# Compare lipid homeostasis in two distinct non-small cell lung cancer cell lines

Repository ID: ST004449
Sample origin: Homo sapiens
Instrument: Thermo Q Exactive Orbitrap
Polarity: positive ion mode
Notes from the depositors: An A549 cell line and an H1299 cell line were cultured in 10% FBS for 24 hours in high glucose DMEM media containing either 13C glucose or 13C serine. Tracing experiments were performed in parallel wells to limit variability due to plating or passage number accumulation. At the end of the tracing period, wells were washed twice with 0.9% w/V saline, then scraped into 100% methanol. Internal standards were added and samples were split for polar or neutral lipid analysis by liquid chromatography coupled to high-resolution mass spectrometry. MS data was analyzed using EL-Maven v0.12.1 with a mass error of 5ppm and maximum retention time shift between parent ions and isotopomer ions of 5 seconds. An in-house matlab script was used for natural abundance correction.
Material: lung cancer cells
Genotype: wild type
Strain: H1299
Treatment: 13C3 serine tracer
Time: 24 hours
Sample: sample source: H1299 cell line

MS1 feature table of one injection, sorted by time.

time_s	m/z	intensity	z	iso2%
382	339.1575	4.0e5	1	-
382	458.3213	2.5e5	2	-
382	438.3786	2.0e5	1	-
382	350.3262	2.0e5	1	-
382	518.3356	1.5e5	-	-
383	474.3094	2.4e5	1	-
383	394.3524	2.1e5	-	-
383	317.1148	2.0e5	-	-
383	333.2998	2.0e5	1	16
383	488.3580	3.0e5	1	-
383	352.3055	1.7e5	-	-
384	393.3084	1.0e6	1	-
384	335.2790	2.4e5	1	-
384	299.3055	2.2e5	1	-
384	389.1116	1.8e5	1	19
385	268.2635	1.4e6	1	-
385	313.2735	2.6e5	1	-
385	385.3057	2.4e5	1	-
385	313.1585	1.3e6	1	3
385	436.3085	2.0e5	2	-
385	298.2739	1.8e5	1	-
386	281.2474	5.3e5	-	-
386	719.3363	5.0e5	1	8
386	298.0856	2.2e5	-	-
386	387.1364	2.1e5	-	-
387	697.3543	5.9e5	1	7
387	675.3724	2.4e5	1	-
387	371.1633	1.2e6	1	5
387	596.3559	1.2e6	1	7
388	444.3317	3.3e5	1	-
388	251.2005	1.6e5	1	-
389	325.1585	2.1e5	1	-
389	331.1691	9.9e5	1	3
389	308.2793	3.3e5	1	-
389	542.3240	1.9e5	1	-
390	295.1481	1.4e6	1	3
390	291.2529	1.2e6	1	-
390	353.1510	9.1e5	1	-
390	638.4028	1.9e5	1	-
390	346.2162	1.8e5	-	-
